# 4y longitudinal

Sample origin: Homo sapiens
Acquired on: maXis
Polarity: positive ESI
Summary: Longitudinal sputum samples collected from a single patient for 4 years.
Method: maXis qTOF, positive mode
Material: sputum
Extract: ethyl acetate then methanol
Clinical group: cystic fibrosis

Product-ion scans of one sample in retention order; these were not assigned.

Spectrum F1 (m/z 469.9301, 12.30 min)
<peaks>
129.005 | 19
129.990 | 60
130.986 | 24
136.012 | 26
158.967 | 17
172.120 | 27
197.972 | 21
200.953 | 100
226.039 | 22
226.968 | 15
232.916 | 18
234.949 | 27
262.923 | 18
265.966 | 26
269.047 | 14
269.093 | 15
279.146 | 28
326.807 | 13
338.172 | 18
343.157 | 29
397.164 | 19
467.314 | 19
</peaks>

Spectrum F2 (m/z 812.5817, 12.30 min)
<peaks>
135.102 | 11
150.128 | 100
151.131 | 21
158.970 | 10
208.000 | 12
208.998 | 9
226.955 | 27
265.963 | 14
266.982 | 8
270.980 | 20
333.959 | 9
336.931 | 14
362.927 | 16
401.945 | 9
404.917 | 22
472.903 | 13
542.924 | 8
746.502 | 11
751.518 | 17
752.536 | 9
809.568 | 11
810.592 | 14
</peaks>

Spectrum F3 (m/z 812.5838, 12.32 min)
<peaks>
135.101 | 9
150.129 | 100
151.133 | 30
184.076 | 9
200.948 | 19
226.953 | 38
265.963 | 29
270.991 | 9
294.938 | 19
336.928 | 33
404.925 | 32
406.959 | 12
430.918 | 10
431.919 | 12
469.928 | 13
469.934 | 13
472.907 | 9
474.937 | 10
625.540 | 9
726.787 | 9
809.592 | 11
810.618 | 13
</peaks>

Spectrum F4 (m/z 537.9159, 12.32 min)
<peaks>
129.990 | 71
158.966 | 33
160.816 | 21
162.055 | 19
197.979 | 33
198.961 | 20
198.990 | 23
200.955 | 100
221.973 | 17
226.955 | 38
243.951 | 19
254.285 | 17
255.308 | 20
265.962 | 77
268.949 | 18
270.977 | 16
271.154 | 19
330.893 | 18
418.878 | 21
420.807 | 17
465.912 | 18
536.339 | 18
</peaks>

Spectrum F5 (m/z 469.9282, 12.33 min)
<peaks>
129.988 | 100
130.990 | 23
132.991 | 25
158.966 | 29
162.935 | 6
172.122 | 32
174.938 | 25
175.956 | 24
197.810 | 10
197.978 | 6
200.956 | 24
201.952 | 20
226.952 | 20
244.900 | 24
253.140 | 20
259.112 | 4
393.160 | 20
467.503 | 26
468.265 | 10
</peaks>

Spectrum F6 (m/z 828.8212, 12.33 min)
<peaks>
164.146 | 27
216.929 | 24
226.954 | 100
265.964 | 19
270.983 | 33
284.914 | 22
306.987 | 20
352.919 | 30
406.969 | 24
417.922 | 20
420.885 | 44
430.915 | 23
468.847 | 22
472.932 | 21
473.915 | 19
488.870 | 22
490.855 | 20
506.854 | 20
536.894 | 19
556.870 | 28
608.917 | 21
826.668 | 21
</peaks>

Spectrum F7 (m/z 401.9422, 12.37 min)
<peaks>
83.899 | 3
90.975 | 27
122.097 | 25
129.989 | 100
130.990 | 18
151.138 | 21
158.963 | 28
168.998 | 32
197.979 | 21
231.058 | 24
237.120 | 26
257.066 | 18
311.295 | 19
325.919 | 14
328.677 | 6
331.189 | 17
335.185 | 26
362.922 | 31
363.908 | 25
373.231 | 22
399.261 | 14
400.192 | 17
</peaks>

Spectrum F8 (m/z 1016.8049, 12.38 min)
<peaks>
135.004 | 41
200.974 | 36
226.955 | 100
245.926 | 40
294.933 | 62
430.922 | 92
469.955 | 38
472.891 | 43
498.905 | 38
537.948 | 46
540.877 | 45
540.906 | 52
605.896 | 52
608.880 | 58
616.484 | 43
634.883 | 40
673.918 | 53
675.075 | 36
676.899 | 67
742.115 | 39
831.780 | 37
880.864 | 41
</peaks>

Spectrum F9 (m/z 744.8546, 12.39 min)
<peaks>
135.004 | 21
158.966 | 30
200.958 | 30
226.953 | 100
265.965 | 30
270.975 | 25
270.997 | 20
276.932 | 19
294.952 | 19
336.927 | 42
336.973 | 20
362.931 | 21
401.946 | 45
404.914 | 18
406.957 | 24
430.917 | 33
469.934 | 24
472.900 | 66
474.944 | 27
537.903 | 19
540.888 | 38
608.897 | 27
</peaks>

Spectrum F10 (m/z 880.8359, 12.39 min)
<peaks>
135.002 | 24
217.103 | 25
226.955 | 100
270.978 | 35
294.940 | 26
318.030 | 25
362.922 | 42
401.940 | 58
402.936 | 25
404.920 | 34
405.929 | 25
430.913 | 39
469.927 | 46
472.911 | 41
474.944 | 34
538.925 | 31
540.888 | 58
605.905 | 35
678.902 | 26
748.886 | 25
770.846 | 27
775.533 | 25
</peaks>

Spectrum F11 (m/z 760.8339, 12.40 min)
<peaks>
158.926 | 15
158.966 | 34
184.078 | 18
200.949 | 22
214.150 | 17
226.954 | 100
228.960 | 15
242.926 | 16
266.965 | 16
270.976 | 28
271.983 | 16
284.907 | 18
330.885 | 26
336.928 | 16
352.902 | 22
354.890 | 28
356.911 | 18
402.928 | 18
408.906 | 15
420.885 | 60
448.925 | 17
617.829 | 19
</peaks>

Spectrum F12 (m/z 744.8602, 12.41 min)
<peaks>
158.966 | 40
174.943 | 57
184.083 | 42
200.957 | 29
226.954 | 100
227.952 | 29
265.969 | 45
270.974 | 30
336.931 | 80
338.930 | 30
362.930 | 51
401.943 | 68
404.923 | 82
406.962 | 42
430.916 | 52
469.932 | 69
472.910 | 66
473.010 | 34
542.922 | 31
579.913 | 29
608.893 | 85
680.853 | 32
</peaks>

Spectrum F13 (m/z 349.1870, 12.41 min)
<peaks>
109.103 | 25
123.093 | 19
133.028 | 17
172.081 | 28
253.030 | 15
300.166 | 21
306.151 | 14
320.306 | 6
325.937 | 13
331.178 | 9
349.184 | 100
</peaks>

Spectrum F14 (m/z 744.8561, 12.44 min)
<peaks>
150.119 | 30
197.983 | 37
226.956 | 57
242.930 | 35
265.972 | 44
269.962 | 30
270.980 | 53
336.927 | 42
362.928 | 58
404.916 | 100
405.949 | 31
430.917 | 73
446.874 | 29
447.922 | 33
472.908 | 67
474.939 | 60
537.923 | 30
540.895 | 51
566.893 | 42
608.875 | 33
651.884 | 34
741.801 | 42
</peaks>

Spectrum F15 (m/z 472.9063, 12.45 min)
<peaks>
90.977 | 33
129.985 | 39
135.005 | 100
158.966 | 71
161.002 | 19
200.952 | 79
205.009 | 24
211.891 | 39
222.906 | 35
222.950 | 37
226.954 | 38
243.948 | 46
244.144 | 37
269.132 | 18
310.929 | 33
315.183 | 46
339.150 | 22
344.227 | 32
387.255 | 45
403.823 | 20
471.343 | 24
471.384 | 32
</peaks>

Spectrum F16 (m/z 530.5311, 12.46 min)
<peaks>
129.988 | 50
153.050 | 53
158.967 | 100
159.114 | 40
200.954 | 47
226.954 | 55
248.950 | 46
268.036 | 55
270.990 | 44
279.113 | 43
327.235 | 40
329.247 | 47
343.268 | 69
362.925 | 45
394.388 | 51
461.336 | 44
482.261 | 54
487.270 | 43
489.676 | 40
527.555 | 43
528.548 | 44
530.531 | 72
</peaks>

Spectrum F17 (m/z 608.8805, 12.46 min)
<peaks>
129.989 | 16
135.003 | 28
158.963 | 28
197.080 | 20
198.042 | 15
200.955 | 100
201.189 | 18
201.971 | 20
202.994 | 15
226.955 | 54
227.958 | 15
237.117 | 16
242.923 | 15
265.965 | 40
266.988 | 16
268.949 | 20
270.984 | 17
271.988 | 14
299.061 | 15
336.927 | 18
380.968 | 16
494.581 | 16
</peaks>

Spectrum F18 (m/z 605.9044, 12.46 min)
<peaks>
141.981 | 26
158.963 | 47
198.976 | 21
200.954 | 93
216.929 | 25
218.921 | 22
226.958 | 79
238.154 | 25
239.970 | 25
265.963 | 100
280.304 | 21
336.937 | 42
365.219 | 23
472.205 | 22
480.833 | 21
517.402 | 29
539.299 | 33
573.342 | 28
578.309 | 19
582.374 | 29
602.403 | 19
603.404 | 23
</peaks>

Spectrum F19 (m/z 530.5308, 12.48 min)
<peaks>
120.082 | 14
123.047 | 10
149.019 | 10
158.965 | 72
177.917 | 16
184.984 | 18
197.077 | 15
200.950 | 33
226.951 | 48
249.160 | 16
270.987 | 16
298.916 | 10
325.197 | 17
335.116 | 10
342.262 | 13
357.148 | 11
369.013 | 11
369.901 | 13
463.253 | 15
475.411 | 11
528.556 | 25
530.531 | 100
</peaks>

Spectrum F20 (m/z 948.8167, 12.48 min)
<peaks>
174.938 | 31
190.973 | 32
226.953 | 100
430.907 | 74
498.910 | 30
556.874 | 30
567.680 | 29
605.904 | 24
608.879 | 52
610.928 | 31
673.869 | 26
673.898 | 26
676.874 | 44
677.865 | 33
771.874 | 25
774.968 | 25
803.769 | 25
809.886 | 25
814.851 | 29
878.591 | 24
880.838 | 33
886.751 | 25
</peaks>

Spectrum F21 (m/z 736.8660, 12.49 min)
<peaks>
158.967 | 58
175.956 | 24
200.949 | 23
226.954 | 43
227.960 | 27
265.968 | 26
338.944 | 28
362.926 | 30
381.295 | 47
395.897 | 27
430.914 | 100
446.878 | 24
461.361 | 26
465.217 | 26
498.914 | 24
573.042 | 26
600.888 | 25
634.883 | 24
669.373 | 24
670.631 | 49
670.903 | 26
671.602 | 27
</peaks>

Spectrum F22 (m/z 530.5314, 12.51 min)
<peaks>
129.992 | 17
158.965 | 54
190.921 | 22
191.069 | 16
197.108 | 22
200.959 | 16
216.920 | 17
217.143 | 17
226.956 | 74
240.914 | 17
256.894 | 15
257.928 | 14
260.135 | 14
276.045 | 15
300.898 | 21
329.236 | 17
357.155 | 17
467.391 | 19
488.479 | 16
521.834 | 14
528.539 | 23
530.534 | 100
</peaks>

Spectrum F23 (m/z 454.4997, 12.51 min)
<peaks>
123.044 | 25
135.009 | 25
162.945 | 24
189.137 | 18
198.225 | 38
199.223 | 21
202.215 | 16
208.957 | 22
212.235 | 24
226.250 | 44
230.244 | 22
254.291 | 39
259.273 | 21
269.299 | 16
282.319 | 29
298.036 | 14
331.164 | 14
413.267 | 20
414.263 | 23
436.480 | 39
452.275 | 15
454.501 | 100
</peaks>

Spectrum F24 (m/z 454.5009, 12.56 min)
<peaks>
140.956 | 7
184.207 | 8
184.984 | 9
189.017 | 10
197.086 | 7
200.146 | 8
226.251 | 14
226.956 | 11
227.274 | 9
230.252 | 19
254.289 | 17
258.281 | 17
268.303 | 8
286.315 | 9
308.233 | 9
352.391 | 10
375.044 | 10
413.268 | 8
436.493 | 22
437.492 | 11
439.500 | 7
454.503 | 100
</peaks>

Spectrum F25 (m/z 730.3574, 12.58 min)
<peaks>
174.943 | 16
218.927 | 16
226.951 | 31
230.928 | 16
265.259 | 17
294.938 | 31
307.301 | 16
337.276 | 22
338.280 | 16
339.288 | 42
340.296 | 19
434.896 | 16
487.199 | 17
490.860 | 16
530.540 | 16
570.890 | 19
591.500 | 46
625.933 | 18
661.582 | 17
685.434 | 34
694.427 | 16
730.359 | 100
</peaks>

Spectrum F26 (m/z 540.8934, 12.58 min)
<peaks>
129.985 | 14
135.007 | 32
139.035 | 15
158.966 | 25
159.969 | 13
189.050 | 13
198.970 | 15
200.955 | 100
201.014 | 20
201.957 | 13
208.107 | 14
226.950 | 18
255.285 | 13
265.963 | 13
266.988 | 19
294.938 | 12
337.163 | 13
399.905 | 13
474.392 | 14
492.571 | 15
521.586 | 13
538.599 | 34
</peaks>

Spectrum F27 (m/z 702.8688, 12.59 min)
<peaks>
90.977 | 5
135.000 | 2
158.964 | 10
159.958 | 3
177.095 | 3
184.078 | 3
226.953 | 100
227.955 | 9
242.938 | 3
294.943 | 12
325.254 | 2
362.929 | 21
364.951 | 3
366.902 | 3
430.922 | 9
437.192 | 3
498.897 | 3
504.862 | 3
639.912 | 2
680.770 | 2
699.813 | 2
699.992 | 3
</peaks>

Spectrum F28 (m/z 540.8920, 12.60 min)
<peaks>
129.988 | 16
132.991 | 29
135.002 | 30
158.969 | 22
172.117 | 15
197.976 | 17
200.952 | 100
221.985 | 20
226.952 | 16
230.925 | 20
241.087 | 20
265.963 | 20
270.975 | 29
274.856 | 20
282.324 | 17
299.315 | 18
310.926 | 22
329.171 | 18
336.254 | 18
358.273 | 17
492.543 | 18
523.272 | 20
</peaks>

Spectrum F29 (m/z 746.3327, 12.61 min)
<peaks>
145.998 | 19
158.967 | 21
184.078 | 48
200.952 | 100
226.953 | 40
240.198 | 29
241.099 | 20
258.965 | 21
270.980 | 45
272.161 | 19
336.717 | 19
336.928 | 75
338.968 | 34
364.056 | 21
379.916 | 27
404.915 | 46
430.917 | 32
446.916 | 20
472.910 | 34
474.149 | 20
526.212 | 20
607.430 | 24
</peaks>

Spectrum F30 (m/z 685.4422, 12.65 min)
<peaks>
129.992 | 20
150.124 | 21
191.025 | 17
239.976 | 17
240.960 | 19
255.127 | 17
256.958 | 23
270.983 | 16
274.879 | 17
359.170 | 19
366.906 | 19
385.181 | 18
401.938 | 17
409.099 | 20
420.848 | 25
430.927 | 18
451.197 | 20
481.149 | 22
545.459 | 22
546.850 | 17
679.706 | 17
685.441 | 100
</peaks>

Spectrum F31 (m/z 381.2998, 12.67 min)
<peaks>
107.063 | 5
107.968 | 100
158.967 | 48
175.030 | 49
211.135 | 45
222.903 | 23
244.984 | 33
</peaks>

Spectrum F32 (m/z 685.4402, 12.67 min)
<peaks>
150.132 | 22
200.950 | 16
206.903 | 17
220.145 | 15
226.951 | 57
247.977 | 14
257.948 | 17
265.961 | 17
283.264 | 17
290.179 | 16
310.926 | 17
321.126 | 14
325.057 | 17
366.907 | 14
368.914 | 16
404.920 | 16
405.845 | 15
411.991 | 18
539.882 | 15
547.083 | 15
618.516 | 18
685.441 | 100
</peaks>

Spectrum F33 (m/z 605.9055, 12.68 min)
<peaks>
129.988 | 34
150.124 | 21
158.964 | 47
200.955 | 100
221.982 | 18
226.953 | 90
227.951 | 20
251.257 | 16
265.963 | 84
266.965 | 15
282.327 | 16
305.173 | 19
307.957 | 20
310.316 | 15
336.925 | 15
341.162 | 16
379.237 | 16
446.992 | 15
508.585 | 17
584.846 | 15
603.367 | 18
603.405 | 15
</peaks>

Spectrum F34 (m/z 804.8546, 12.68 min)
<peaks>
136.111 | 18
158.965 | 18
226.950 | 100
267.968 | 16
284.914 | 20
295.054 | 15
314.996 | 21
327.901 | 19
362.937 | 31
369.227 | 15
393.906 | 17
401.948 | 21
430.917 | 36
452.843 | 16
460.942 | 26
461.032 | 19
463.300 | 17
472.902 | 22
567.875 | 15
601.915 | 15
702.928 | 15
714.792 | 15
</peaks>

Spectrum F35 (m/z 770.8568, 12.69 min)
<peaks>
158.967 | 8
164.014 | 5
184.079 | 13
216.923 | 5
226.953 | 100
227.957 | 5
228.955 | 5
263.110 | 5
294.944 | 28
295.946 | 6
337.938 | 5
362.930 | 66
363.925 | 11
366.072 | 4
430.918 | 27
432.908 | 5
497.355 | 6
498.904 | 9
566.896 | 8
628.545 | 7
632.503 | 5
633.474 | 5
</peaks>

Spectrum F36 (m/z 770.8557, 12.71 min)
<peaks>
158.966 | 19
159.966 | 7
168.153 | 7
183.094 | 8
184.074 | 15
226.954 | 100
227.954 | 11
265.968 | 7
271.111 | 6
294.936 | 17
311.934 | 6
362.931 | 98
363.933 | 10
364.921 | 7
430.918 | 62
432.916 | 8
498.910 | 9
566.909 | 10
567.894 | 9
588.847 | 6
768.578 | 6
768.709 | 6
</peaks>

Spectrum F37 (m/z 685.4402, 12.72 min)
<peaks>
129.990 | 33
145.967 | 30
150.125 | 26
152.074 | 24
158.963 | 25
200.949 | 24
226.952 | 100
270.980 | 24
298.926 | 22
299.915 | 22
311.291 | 27
338.963 | 24
347.187 | 23
424.875 | 27
430.906 | 40
465.225 | 23
468.855 | 28
476.583 | 23
596.833 | 23
664.475 | 23
668.555 | 28
685.444 | 95
</peaks>

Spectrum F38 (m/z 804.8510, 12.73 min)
<peaks>
158.969 | 60
200.949 | 40
226.953 | 100
228.963 | 40
242.920 | 33
311.028 | 40
362.929 | 72
430.919 | 44
462.889 | 29
474.973 | 30
477.957 | 34
498.905 | 31
535.396 | 31
599.841 | 34
603.405 | 34
605.362 | 32
634.894 | 58
669.178 | 31
723.159 | 42
736.763 | 35
770.850 | 66
802.421 | 29
</peaks>

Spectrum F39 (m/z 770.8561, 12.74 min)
<peaks>
150.132 | 7
158.964 | 16
164.011 | 10
184.078 | 18
187.000 | 6
226.953 | 100
227.957 | 13
228.957 | 5
229.940 | 6
272.000 | 7
279.059 | 5
294.940 | 24
362.929 | 58
363.935 | 5
364.926 | 7
396.208 | 5
430.917 | 44
465.216 | 5
478.906 | 5
502.874 | 6
568.895 | 6
633.530 | 5
</peaks>

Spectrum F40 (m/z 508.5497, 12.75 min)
<peaks>
129.987 | 13
142.948 | 12
175.972 | 11
184.032 | 14
193.085 | 18
218.118 | 17
226.962 | 12
239.967 | 13
240.056 | 12
245.926 | 13
254.290 | 11
256.269 | 14
298.923 | 12
339.282 | 14
372.162 | 12
379.241 | 15
382.290 | 14
403.791 | 15
438.262 | 11
449.246 | 11
477.283 | 15
508.554 | 100
</peaks>

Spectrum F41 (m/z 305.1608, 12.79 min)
<peaks>
92.053 | 49
125.137 | 5
166.121 | 33
195.107 | 54
201.028 | 30
212.234 | 79
260.235 | 7
276.151 | 68
289.139 | 30
305.158 | 100
</peaks>

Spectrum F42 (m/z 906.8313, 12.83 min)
<peaks>
158.965 | 12
164.144 | 8
197.074 | 7
226.953 | 37
226.995 | 8
261.028 | 10
294.938 | 11
329.142 | 7
362.930 | 55
363.936 | 19
430.916 | 100
431.925 | 9
498.908 | 61
499.910 | 9
566.896 | 42
634.876 | 10
776.953 | 8
831.436 | 7
833.681 | 8
837.599 | 8
840.689 | 7
864.825 | 8
</peaks>

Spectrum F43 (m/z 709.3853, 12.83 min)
<peaks>
90.981 | 48
106.958 | 39
135.004 | 33
158.964 | 67
226.954 | 100
226.980 | 31
230.982 | 46
265.970 | 34
304.977 | 58
311.298 | 59
345.994 | 32
363.965 | 39
366.900 | 32
401.949 | 37
430.918 | 32
444.311 | 46
574.877 | 41
644.607 | 32
663.456 | 32
670.805 | 35
707.473 | 35
709.388 | 85
</peaks>

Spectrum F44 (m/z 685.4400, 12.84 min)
<peaks>
90.981 | 26
123.113 | 21
158.966 | 52
218.159 | 17
226.955 | 50
275.887 | 17
311.923 | 16
327.069 | 18
362.922 | 17
376.927 | 20
383.140 | 17
387.910 | 16
393.902 | 18
430.906 | 18
434.899 | 20
437.200 | 17
447.910 | 20
472.897 | 19
532.862 | 16
682.425 | 35
683.428 | 48
685.443 | 100
</peaks>

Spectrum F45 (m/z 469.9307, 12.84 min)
<peaks>
123.042 | 25
129.987 | 60
132.991 | 25
158.968 | 100
166.062 | 41
197.978 | 35
198.965 | 49
200.956 | 48
221.971 | 21
226.952 | 81
237.114 | 21
265.968 | 23
300.905 | 22
344.279 | 40
385.190 | 27
402.233 | 30
405.252 | 35
409.152 | 14
413.280 | 21
435.280 | 17
467.331 | 26
467.533 | 20
</peaks>

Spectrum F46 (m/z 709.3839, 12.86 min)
<peaks>
226.950 | 100
265.968 | 29
268.953 | 41
289.088 | 33
310.919 | 27
350.853 | 30
362.152 | 27
369.883 | 27
396.872 | 25
438.279 | 25
439.154 | 25
566.486 | 27
582.881 | 25
596.429 | 29
607.390 | 34
624.851 | 26
643.520 | 26
663.454 | 37
664.470 | 27
666.796 | 34
707.515 | 28
709.382 | 73
</peaks>

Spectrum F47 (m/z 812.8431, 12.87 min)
<peaks>
115.052 | 8
132.986 | 8
150.128 | 100
184.075 | 12
185.079 | 8
198.084 | 8
226.953 | 15
265.967 | 9
362.932 | 11
405.949 | 8
430.918 | 12
469.928 | 14
472.911 | 15
498.922 | 8
540.902 | 10
542.941 | 10
630.629 | 12
631.627 | 8
734.512 | 8
742.549 | 8
792.667 | 8
810.679 | 8
</peaks>

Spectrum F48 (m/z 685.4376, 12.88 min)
<peaks>
129.988 | 35
150.131 | 19
158.964 | 23
214.955 | 18
226.955 | 25
326.084 | 18
339.022 | 19
381.160 | 19
383.131 | 22
384.160 | 32
399.233 | 20
404.936 | 21
417.222 | 17
482.283 | 17
530.861 | 17
617.510 | 18
618.259 | 19
619.859 | 25
682.454 | 28
683.425 | 38
683.570 | 21
685.445 | 100
</peaks>

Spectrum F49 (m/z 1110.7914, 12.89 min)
<peaks>
217.927 | 35
226.953 | 100
240.967 | 43
265.954 | 39
270.983 | 36
295.126 | 35
378.912 | 38
380.063 | 41
498.912 | 58
500.912 | 43
566.889 | 99
634.897 | 69
663.849 | 36
702.866 | 54
770.636 | 38
780.201 | 54
832.647 | 38
838.836 | 84
839.864 | 37
909.793 | 41
942.754 | 40
980.261 | 41
</peaks>

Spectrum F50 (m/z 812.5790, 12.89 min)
<peaks>
135.105 | 8
150.127 | 100
158.963 | 19
200.954 | 18
207.999 | 15
208.998 | 8
226.952 | 25
264.267 | 12
265.965 | 19
294.944 | 12
335.958 | 7
336.928 | 22
352.914 | 10
362.926 | 8
404.917 | 20
469.932 | 15
472.900 | 11
540.887 | 10
607.803 | 10
631.647 | 9
809.500 | 11
810.615 | 10
</peaks>

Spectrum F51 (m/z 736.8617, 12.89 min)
<peaks>
129.988 | 14
158.968 | 25
200.954 | 13
226.954 | 100
242.929 | 14
243.945 | 16
294.945 | 27
332.952 | 10
350.902 | 12
362.929 | 12
381.304 | 26
430.914 | 11
431.927 | 11
447.901 | 13
462.887 | 13
498.897 | 31
532.876 | 13
605.049 | 11
612.916 | 12
654.830 | 13
669.560 | 12
702.872 | 12
</peaks>

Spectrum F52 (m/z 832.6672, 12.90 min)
<peaks>
135.000 | 35
135.102 | 32
158.965 | 77
184.081 | 32
200.954 | 47
226.951 | 95
239.135 | 30
265.963 | 33
270.983 | 27
336.929 | 28
354.902 | 29
361.305 | 32
362.925 | 40
404.920 | 27
420.883 | 49
472.907 | 32
489.892 | 46
556.871 | 44
673.912 | 31
693.588 | 28
829.526 | 36
832.667 | 100
</peaks>

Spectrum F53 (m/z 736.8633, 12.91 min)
<peaks>
158.965 | 32
197.978 | 18
200.953 | 21
226.952 | 100
270.972 | 18
311.021 | 18
362.936 | 21
378.985 | 18
381.310 | 21
397.192 | 17
430.922 | 38
437.200 | 27
465.217 | 21
498.885 | 33
498.916 | 34
535.254 | 20
550.309 | 22
566.888 | 34
600.856 | 18
624.913 | 18
634.880 | 29
733.229 | 18
</peaks>

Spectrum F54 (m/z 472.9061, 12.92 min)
<peaks>
129.989 | 25
135.000 | 20
197.969 | 16
200.953 | 100
201.957 | 18
207.106 | 24
226.957 | 36
265.966 | 14
269.995 | 18
270.982 | 15
271.088 | 12
274.922 | 11
291.887 | 14
308.104 | 13
311.144 | 13
313.010 | 12
313.148 | 13
335.145 | 18
339.187 | 18
354.205 | 14
431.336 | 10
471.339 | 28
</peaks>

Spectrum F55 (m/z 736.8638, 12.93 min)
<peaks>
158.973 | 21
226.953 | 100
242.934 | 38
243.945 | 22
294.945 | 23
362.925 | 30
363.942 | 25
384.304 | 22
430.923 | 80
447.910 | 20
462.882 | 28
498.903 | 22
533.152 | 21
540.904 | 23
566.900 | 25
592.601 | 28
598.831 | 21
608.917 | 22
632.373 | 28
634.885 | 43
638.886 | 24
703.862 | 34
</peaks>

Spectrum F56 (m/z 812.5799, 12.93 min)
<peaks>
135.106 | 11
150.129 | 100
151.134 | 8
158.964 | 16
187.011 | 8
208.000 | 13
226.949 | 12
264.273 | 13
265.961 | 9
336.927 | 17
338.974 | 8
362.926 | 23
401.937 | 8
401.969 | 8
404.913 | 12
430.914 | 25
469.935 | 12
472.912 | 9
474.938 | 11
540.896 | 10
613.623 | 8
810.590 | 9
</peaks>

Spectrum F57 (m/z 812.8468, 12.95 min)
<peaks>
145.832 | 11
150.128 | 100
151.131 | 26
158.965 | 11
208.003 | 10
226.953 | 43
362.925 | 15
381.296 | 11
401.939 | 23
404.927 | 15
430.915 | 11
469.924 | 17
472.907 | 22
498.903 | 11
502.905 | 11
531.099 | 11
537.917 | 12
540.893 | 30
605.909 | 11
726.513 | 10
809.812 | 11
810.586 | 23
</peaks>

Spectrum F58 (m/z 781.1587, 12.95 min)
<peaks>
90.971 | 18
158.968 | 34
184.078 | 23
200.957 | 20
216.932 | 24
226.956 | 100
233.159 | 18
243.943 | 21
266.972 | 18
336.927 | 38
337.273 | 21
362.927 | 41
371.982 | 19
375.942 | 19
406.981 | 21
447.910 | 29
472.907 | 25
498.922 | 25
555.719 | 19
651.874 | 31
779.156 | 62
781.160 | 54
</peaks>

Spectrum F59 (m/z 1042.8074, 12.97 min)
<peaks>
135.106 | 25
226.952 | 100
240.004 | 22
294.936 | 21
347.206 | 23
362.927 | 39
430.920 | 32
476.753 | 23
498.909 | 69
566.890 | 51
566.946 | 24
570.884 | 28
634.888 | 90
655.991 | 20
702.866 | 53
703.920 | 22
754.943 | 26
760.811 | 23
838.769 | 36
838.842 | 33
840.516 | 34
859.822 | 24
</peaks>

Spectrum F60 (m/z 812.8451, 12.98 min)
<peaks>
120.967 | 10
150.128 | 100
151.129 | 16
158.962 | 15
184.076 | 24
207.998 | 24
216.914 | 10
226.955 | 45
264.271 | 10
270.980 | 15
336.930 | 31
338.924 | 13
362.933 | 12
404.919 | 16
406.958 | 13
420.897 | 10
430.910 | 13
469.907 | 13
472.916 | 13
582.861 | 10
627.543 | 11
752.529 | 10
</peaks>

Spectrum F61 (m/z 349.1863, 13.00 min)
<peaks>
135.088 | 33
158.966 | 30
165.089 | 32
172.112 | 9
305.163 | 24
321.143 | 19
329.103 | 22
336.064 | 23
349.185 | 100
</peaks>

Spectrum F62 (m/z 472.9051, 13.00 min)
<peaks>
129.988 | 31
132.986 | 34
135.003 | 100
150.124 | 35
158.961 | 23
190.165 | 29
196.067 | 29
197.130 | 25
200.955 | 54
203.082 | 26
226.952 | 37
249.154 | 24
263.074 | 25
265.965 | 30
276.939 | 32
280.918 | 26
303.149 | 26
329.200 | 28
370.176 | 26
373.211 | 26
470.214 | 23
471.323 | 43
</peaks>

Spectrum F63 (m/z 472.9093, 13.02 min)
<peaks>
129.985 | 22
130.993 | 25
135.003 | 100
153.055 | 26
158.964 | 29
159.974 | 29
172.120 | 23
197.984 | 34
199.965 | 30
200.952 | 91
201.076 | 26
202.954 | 18
221.973 | 21
226.177 | 25
294.935 | 26
297.133 | 15
325.111 | 20
429.350 | 20
438.216 | 25
470.490 | 17
471.319 | 17
471.355 | 18
</peaks>
